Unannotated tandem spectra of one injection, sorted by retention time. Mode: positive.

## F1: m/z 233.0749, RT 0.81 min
ProductMz	Abund
221.0231	624
219.8729	281
217.1469	500
217.1059	718
215.1334	812
199.0637	562
197.1297	843
195.9710	468
179.9267	218
179.0675	812
173.0813	999
171.9811	874
161.0759	843
137.0373	406
136.0855	780
132.0366	874

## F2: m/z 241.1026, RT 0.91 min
ProductMz	Abund
241.1017	999
233.1183	196
225.0048	146
223.1655	123
223.1298	107
223.0197	90
198.0811	118
195.1213	140
193.0959	56
192.9741	129
183.1866	185
183.1003	174
183.0788	101
182.0401	107
181.0848	90
164.0846	107
155.0346	129
119.0324	180
109.0978	140
81.0679	152

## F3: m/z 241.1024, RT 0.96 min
ProductMz	Abund
223.8262	200
221.0402	439
220.1233	999
205.1271	559
203.9110	639
203.0531	439
202.1064	599
183.1001	500
160.0938	459
125.0911	799
99.0800	619

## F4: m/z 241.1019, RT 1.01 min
ProductMz	Abund
239.0952	341
223.0621	999
218.9528	658
218.0756	244
166.0861	877
155.9812	487
121.1058	560

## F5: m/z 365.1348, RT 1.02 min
ProductMz	Abund
365.1366	999
363.1768	153
347.1819	187
333.8865	160
329.1040	139
319.0304	173
303.0824	208
300.0943	153
293.1012	194
249.1197	187
248.1337	132
239.1229	160
233.0856	187
224.1132	270
223.0918	146
221.2129	160
205.1280	180
189.1650	222
181.0854	201
175.1296	229
158.9048	187
128.0355	153

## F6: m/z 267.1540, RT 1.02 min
ProductMz	Abund
267.1562	999
264.9379	222
251.1639	130
248.1086	194
225.1310	204
219.0501	194
218.0991	389
206.0817	222
187.0101	185
183.0416	130
176.1140	194
134.0443	139

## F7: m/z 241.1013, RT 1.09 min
ProductMz	Abund
241.1036	999
223.1688	145
223.0587	188
219.0114	316
217.0002	273
212.9910	162
209.1258	239
207.1306	205
207.1029	248
205.1961	265
111.1145	239

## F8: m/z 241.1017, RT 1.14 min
ProductMz	Abund
241.1036	999
223.1291	122
223.0482	407
175.0415	192
137.8444	64
113.0452	122
103.0698	151

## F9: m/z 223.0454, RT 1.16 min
ProductMz	Abund
223.0471	999
207.1514	207
207.1284	234
206.0808	108
205.0390	261
204.0617	207
203.0814	216
177.0535	252
167.1109	234
166.0802	441
165.0526	234
163.0427	153
161.0451	216
157.9766	189
157.0768	306
133.0886	261
132.0728	315
107.0708	252

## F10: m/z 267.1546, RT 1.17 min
ProductMz	Abund
267.1553	999
262.0467	247
252.1389	247
249.1292	266
247.0797	211
244.0215	220
232.1520	302
219.0226	202
211.0151	229
209.0800	275
177.0606	238
164.0257	220
155.1063	238
153.0915	247
149.1015	266
142.9865	202
134.9676	202
131.9748	238
125.0866	284
113.9632	247
111.1163	257
108.9584	238

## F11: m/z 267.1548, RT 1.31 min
ProductMz	Abund
267.1582	999
263.0504	204
262.0211	139
249.0716	231
244.0247	222
224.9986	139
221.0107	157
211.2184	176
211.0288	194
209.0792	102
206.1695	148
201.0574	83
161.0704	222
156.0279	166
153.0522	166
135.0972	222
131.9607	166
127.0723	166
121.0615	139
113.9641	194
97.9730	213

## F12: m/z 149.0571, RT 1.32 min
ProductMz	Abund
149.0593	999
129.0172	195
115.0254	284
111.0073	268
107.0256	333
87.9649	244

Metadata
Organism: Homo sapiens
MS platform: maXis
Study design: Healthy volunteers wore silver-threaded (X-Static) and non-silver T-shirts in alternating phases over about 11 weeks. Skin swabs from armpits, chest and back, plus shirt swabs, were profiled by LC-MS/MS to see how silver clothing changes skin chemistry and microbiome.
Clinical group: healthy
Material: skin swab, armpit
Time: Week 4
Method: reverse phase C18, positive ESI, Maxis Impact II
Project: Lululemon clothes study
